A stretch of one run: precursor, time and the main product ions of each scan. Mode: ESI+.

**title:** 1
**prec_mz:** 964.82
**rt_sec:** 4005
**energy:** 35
[598.1827,26]
[696.6194,26]
[754.1282,100]
[783.5231,47]
[900.9462,57]
[902.1531,57]
[910.9394,28]
[914.3287,16]
[947.9362,25]

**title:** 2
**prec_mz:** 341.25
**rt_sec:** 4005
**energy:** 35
[137.0609,9]
[161.0151,19]
[239.0847,7]
[249.9828,7]
[250.8728,4]
[255.1194,4]
[297.1057,6]
[307.2006,19]
[323.3021,100]
[325.0148,5]

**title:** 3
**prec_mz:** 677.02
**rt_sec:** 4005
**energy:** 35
[311.3083,64]
[367.1331,27]
[550.5113,100]
[589.0067,27]
[639.7776,18]
[641.0334,52]
[658.2967,64]
[667.5123,62]

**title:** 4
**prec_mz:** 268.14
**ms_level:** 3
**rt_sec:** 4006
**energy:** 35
[212.0625,100]
[252.0767,5]

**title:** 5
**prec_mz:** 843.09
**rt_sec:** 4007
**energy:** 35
[735.8334,32]
[770.5324,14]
[783.8563,23]
[822.1494,100]

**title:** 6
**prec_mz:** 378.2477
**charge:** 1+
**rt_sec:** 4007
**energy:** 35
[147.0290,15]
[241.1423,18]
[263.2259,14]
[287.7262,18]
[299.1009,19]
[318.1326,21]
[342.7081,21]
[360.1846,100]
[361.1679,95]
[369.3752,17]

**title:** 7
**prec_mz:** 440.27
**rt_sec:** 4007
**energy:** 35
[150.8191,24]
[157.0279,22]
[315.2750,22]
[326.1895,89]
[421.9579,100]

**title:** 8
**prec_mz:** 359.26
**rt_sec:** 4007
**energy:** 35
[124.0349,8]
[141.1073,7]
[218.8232,8]
[251.1600,9]
[269.1745,13]
[321.2825,5]
[331.3235,4]
[336.2904,10]
[341.2332,100]
[342.2472,18]

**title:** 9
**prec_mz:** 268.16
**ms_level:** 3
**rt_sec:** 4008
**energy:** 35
[212.1266,100]
[252.2201,6]

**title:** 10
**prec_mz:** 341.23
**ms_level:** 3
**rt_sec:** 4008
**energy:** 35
[166.6856,19]
[217.1918,14]
[251.3029,10]
[256.8928,14]
[304.9432,9]
[323.3861,100]

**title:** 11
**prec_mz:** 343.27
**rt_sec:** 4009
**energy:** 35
[325.3095,100]

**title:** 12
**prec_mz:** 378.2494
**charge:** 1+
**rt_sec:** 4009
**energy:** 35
[129.1038,15]
[211.1507,33]
[288.2875,24]
[300.3210,16]
[342.3066,30]
[343.1461,28]
[350.1870,16]
[360.2822,100]
[361.0750,26]
[367.0410,16]

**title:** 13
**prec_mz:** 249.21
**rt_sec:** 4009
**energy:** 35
[101.1312,14]
[146.9312,3]
[172.9812,100]
[175.2020,8]
[202.9896,5]
[220.9700,9]
[231.1024,5]

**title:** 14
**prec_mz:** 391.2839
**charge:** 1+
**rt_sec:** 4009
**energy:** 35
[149.0366,44]
[150.0612,46]
[166.9156,15]
[268.7185,10]
[292.3370,18]
[343.1741,15]
[346.2556,40]
[374.2563,100]
[375.2199,29]
[383.0229,20]

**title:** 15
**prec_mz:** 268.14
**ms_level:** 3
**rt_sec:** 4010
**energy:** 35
[212.1301,100]
[252.1613,5]

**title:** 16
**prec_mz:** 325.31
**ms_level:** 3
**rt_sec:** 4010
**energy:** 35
[123.1699,11]
[130.0694,13]
[144.7157,9]
[197.1740,12]
[229.6108,9]
[247.3107,24]
[263.2171,10]
[271.0416,12]
[288.7253,11]
[307.2853,100]

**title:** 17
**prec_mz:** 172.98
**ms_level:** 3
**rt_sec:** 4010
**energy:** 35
[115.0015,100]

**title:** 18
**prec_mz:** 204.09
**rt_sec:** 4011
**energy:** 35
[95.9600,18]
[114.0029,65]
[126.0477,28]
[138.0320,31]
[143.9509,16]
[149.9678,11]
[156.0690,21]
[167.9866,100]
[186.0222,34]

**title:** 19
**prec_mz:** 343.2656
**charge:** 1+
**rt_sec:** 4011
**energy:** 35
[205.2338,3]
[288.8891,5]
[325.2379,100]
[326.1519,6]

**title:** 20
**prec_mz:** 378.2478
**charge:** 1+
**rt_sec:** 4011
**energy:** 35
[125.0340,32]
[198.0746,21]
[216.7806,22]
[288.9888,23]
[318.1220,21]
[343.2706,32]
[351.4152,22]
[360.0570,84]
[361.1748,100]
[368.7993,31]

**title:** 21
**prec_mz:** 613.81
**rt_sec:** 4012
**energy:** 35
[451.3209,36]
[487.2324,25]
[523.5306,42]
[532.4324,23]
[553.4361,23]
[555.5979,21]
[583.5057,31]
[586.3542,24]
[595.2955,83]
[596.2617,100]

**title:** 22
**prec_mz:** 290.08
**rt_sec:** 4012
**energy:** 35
[199.0756,5]
[199.9916,100]
[272.2319,4]
[281.1597,22]

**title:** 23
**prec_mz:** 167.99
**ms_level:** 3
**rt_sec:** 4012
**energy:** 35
[98.0945,4]
[99.0963,4]
[109.9907,100]
[121.9197,8]
[125.9857,77]
[127.0023,17]
[138.0029,61]
[150.0342,90]

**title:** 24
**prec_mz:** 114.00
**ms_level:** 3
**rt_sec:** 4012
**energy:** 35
[95.9730,100]

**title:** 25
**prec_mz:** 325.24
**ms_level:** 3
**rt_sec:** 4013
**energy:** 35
[137.1441,9]
[165.1574,8]
[171.1522,9]
[211.2270,9]
[239.0911,8]
[247.2375,34]
[279.2223,11]
[297.3549,23]
[306.7333,10]
[307.3523,100]

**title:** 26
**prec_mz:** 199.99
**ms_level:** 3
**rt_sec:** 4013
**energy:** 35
[124.7789,4]
[146.2022,9]
[155.0400,26]
[161.0097,14]
[163.9841,9]
[170.0923,49]
[172.9464,4]
[182.0143,4]
[191.0343,100]

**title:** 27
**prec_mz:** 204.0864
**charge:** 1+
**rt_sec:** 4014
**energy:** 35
[95.9131,16]
[113.8963,56]
[125.9115,17]
[137.9047,27]
[144.0009,14]
[149.9820,12]
[155.8930,18]
[161.9852,3]
[167.9866,100]
[186.0782,39]

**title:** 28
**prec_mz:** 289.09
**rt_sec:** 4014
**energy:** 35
[127.0255,42]
[139.0874,6]
[163.0271,5]
[223.0049,14]
[243.0096,9]
[250.1952,12]
[253.1020,17]
[259.1809,9]
[271.0960,100]
[280.0852,15]

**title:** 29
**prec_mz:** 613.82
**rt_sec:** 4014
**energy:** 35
[247.0661,63]
[442.5325,45]
[443.2097,40]
[474.5722,34]
[557.1491,35]
[566.3055,35]
[569.0566,34]
[587.9315,65]
[595.1806,58]
[596.4968,100]

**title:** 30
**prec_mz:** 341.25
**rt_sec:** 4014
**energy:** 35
[121.0692,4]
[147.0847,4]
[247.1234,5]
[305.0701,3]
[313.2766,6]
[323.2568,100]
[324.2184,3]

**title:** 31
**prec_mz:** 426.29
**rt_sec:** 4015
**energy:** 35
[226.1699,43]
[262.1556,19]
[335.8462,36]
[337.1447,15]
[352.1772,12]
[367.3120,19]
[380.2791,17]
[385.1411,15]
[408.0452,100]
[409.4105,42]

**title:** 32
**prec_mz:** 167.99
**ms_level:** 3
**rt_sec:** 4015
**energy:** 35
[109.9588,68]
[122.0415,18]
[126.0703,96]
[127.0006,10]
[137.8045,15]
[140.0851,9]
[150.0275,100]

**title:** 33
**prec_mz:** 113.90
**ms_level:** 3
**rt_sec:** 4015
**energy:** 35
[95.9170,100]

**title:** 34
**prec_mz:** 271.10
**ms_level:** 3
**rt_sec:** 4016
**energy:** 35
[127.0581,60]
[137.0537,86]
[183.1477,78]
[253.6065,100]

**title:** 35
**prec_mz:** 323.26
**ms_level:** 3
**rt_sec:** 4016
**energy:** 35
[137.2964,55]
[175.1563,45]
[184.9709,22]
[239.2161,44]
[240.6955,62]
[245.1805,35]
[277.2011,20]
[279.3024,41]
[281.4718,25]
[305.3697,100]

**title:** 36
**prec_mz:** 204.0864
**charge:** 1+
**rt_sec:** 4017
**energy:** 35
[95.8654,18]
[113.9940,70]
[125.9968,23]
[138.0362,30]
[144.0129,17]
[150.0519,10]
[156.0408,19]
[167.9391,100]
[185.9972,37]

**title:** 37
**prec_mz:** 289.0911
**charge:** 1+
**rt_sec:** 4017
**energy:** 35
[126.9827,36]
[144.8897,6]
[168.8776,8]
[199.0955,7]
[222.9740,14]
[229.1511,14]
[242.9149,8]
[252.9442,35]
[271.0460,100]
[280.1268,31]

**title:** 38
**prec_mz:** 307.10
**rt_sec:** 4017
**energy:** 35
[145.0463,42]
[240.8855,6]
[245.0489,7]
[247.0297,9]
[253.0045,8]
[260.9535,27]
[263.2741,9]
[270.9689,27]
[279.0717,14]
[289.1591,100]

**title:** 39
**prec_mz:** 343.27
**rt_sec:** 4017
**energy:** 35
[259.0542,4]
[307.1958,3]
[325.2653,100]

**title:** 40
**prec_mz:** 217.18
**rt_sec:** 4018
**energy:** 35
[126.9441,11]
[147.1683,6]
[154.8852,7]
[161.1340,7]
[169.0842,16]
[171.0448,6]
[172.9128,6]
[180.8455,10]
[189.0327,6]
[199.1061,100]

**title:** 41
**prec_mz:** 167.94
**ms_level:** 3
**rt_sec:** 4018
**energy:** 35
[95.9704,5]
[110.0146,100]
[122.0825,9]
[126.0253,78]
[126.9655,19]
[137.9990,38]
[140.0242,6]
[149.9781,70]

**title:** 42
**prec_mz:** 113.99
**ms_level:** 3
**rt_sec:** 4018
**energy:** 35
[95.8958,100]

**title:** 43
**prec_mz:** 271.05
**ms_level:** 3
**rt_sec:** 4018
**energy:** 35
[151.0774,47]
[210.8729,100]
[223.2406,95]
[253.2428,57]

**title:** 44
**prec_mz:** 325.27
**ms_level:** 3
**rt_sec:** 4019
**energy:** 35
[94.8604,12]
[122.9635,7]
[131.0789,7]
[156.7889,11]
[180.9956,16]
[183.0291,7]
[211.2125,13]
[225.1161,14]
[247.2524,19]
[307.1306,100]

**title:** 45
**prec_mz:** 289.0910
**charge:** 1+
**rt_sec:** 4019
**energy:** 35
[126.9960,66]
[171.2155,6]
[174.9316,6]
[207.0121,5]
[223.2011,24]
[235.1753,9]
[243.0996,16]
[253.1498,23]
[271.1783,100]
[280.1458,28]

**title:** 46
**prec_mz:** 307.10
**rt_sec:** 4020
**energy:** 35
[145.0194,44]
[180.9033,7]
[241.1530,8]
[261.0826,17]
[263.0627,7]
[265.1363,6]
[271.1261,24]
[279.0545,10]
[289.0269,100]
[298.1192,11]

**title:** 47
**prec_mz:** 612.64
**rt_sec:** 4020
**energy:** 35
[289.2917,42]
[379.0057,39]
[431.9211,28]
[433.2716,34]
[466.2933,25]
[496.3634,26]
[552.1965,82]
[576.1546,45]
[583.5266,34]
[599.9460,100]

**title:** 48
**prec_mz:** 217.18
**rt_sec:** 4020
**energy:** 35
[127.1272,7]
[156.9474,4]
[161.0058,10]
[168.9487,14]
[173.1535,8]
[181.0321,19]
[189.0384,10]
[199.1339,100]
[200.0402,5]

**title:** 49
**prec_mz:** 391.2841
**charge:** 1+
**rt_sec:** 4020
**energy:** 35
[148.9077,100]
[149.8757,26]
[279.0257,45]
[325.0988,16]
[330.9240,17]
[357.1700,28]
[361.4171,23]
[365.1836,20]
[374.1301,73]
[375.1571,25]

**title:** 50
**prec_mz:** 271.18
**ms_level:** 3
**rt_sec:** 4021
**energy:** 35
[80.9182,23]
[126.8867,100]
[162.9478,15]
[201.0742,42]
[205.4298,9]
[217.1511,27]
[225.2245,21]
[234.9140,70]

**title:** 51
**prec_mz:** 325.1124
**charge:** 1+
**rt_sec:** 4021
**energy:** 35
[126.9941,4]
[144.8204,8]
[252.9625,9]
[258.8878,12]
[268.1255,94]
[269.0978,52]
[270.9701,21]
[288.2657,21]
[288.9965,100]
[307.0658,32]

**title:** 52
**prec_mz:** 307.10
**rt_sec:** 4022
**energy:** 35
[145.0025,54]
[175.0884,8]
[217.1069,14]
[246.9539,9]
[249.2231,9]
[252.9342,11]
[270.9758,43]
[289.0524,100]
[290.1949,8]
[298.2448,9]

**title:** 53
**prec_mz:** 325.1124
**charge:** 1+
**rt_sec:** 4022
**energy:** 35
[212.1987,7]
[236.1171,9]
[260.0900,10]
[269.1125,100]
[270.2091,25]
[272.0863,24]
[284.9185,9]
[289.2056,10]
[290.0539,40]
[308.1651,29]

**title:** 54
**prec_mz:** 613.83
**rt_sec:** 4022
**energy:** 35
[362.0903,34]
[369.3127,67]
[417.4373,54]
[470.3463,31]
[475.0019,40]
[492.9543,32]
[514.2878,100]
[523.3052,45]
[524.1268,76]
[586.1760,69]

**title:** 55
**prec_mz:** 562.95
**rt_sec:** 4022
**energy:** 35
[304.6678,66]
[342.3345,34]
[381.2460,100]
[439.2734,52]
[452.3736,70]
[511.2618,39]
[516.5873,78]
[526.2287,28]
[532.2565,32]
[542.0397,33]

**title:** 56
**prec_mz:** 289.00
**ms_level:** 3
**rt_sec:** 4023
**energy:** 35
[127.0092,100]
[174.5577,25]
[207.1926,27]
[224.9729,31]
[252.9364,35]

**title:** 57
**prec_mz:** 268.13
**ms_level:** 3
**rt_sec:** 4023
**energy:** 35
[212.1306,100]
[252.2271,43]

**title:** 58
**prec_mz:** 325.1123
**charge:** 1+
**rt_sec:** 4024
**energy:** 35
[144.9362,8]
[162.8287,13]
[253.0858,5]
[258.8083,6]
[268.2779,70]
[269.3281,58]
[271.0095,16]
[288.0434,8]
[288.9596,100]
[307.2913,25]

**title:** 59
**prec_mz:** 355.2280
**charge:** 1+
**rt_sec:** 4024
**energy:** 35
[269.0025,4]
[321.2978,5]
[339.2620,100]

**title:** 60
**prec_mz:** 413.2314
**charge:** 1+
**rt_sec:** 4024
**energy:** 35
[216.9746,15]
[241.1855,12]
[243.0314,17]
[268.2463,10]
[297.2227,18]
[311.3208,13]
[325.0037,24]
[353.1955,13]
[395.3644,100]
[404.1497,30]

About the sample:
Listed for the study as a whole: food metagenome, blank sample
MS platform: LTQ-FT (Thermo Fisher Scientific)
Sample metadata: food: Honey; organism: food metagenome
Dataset: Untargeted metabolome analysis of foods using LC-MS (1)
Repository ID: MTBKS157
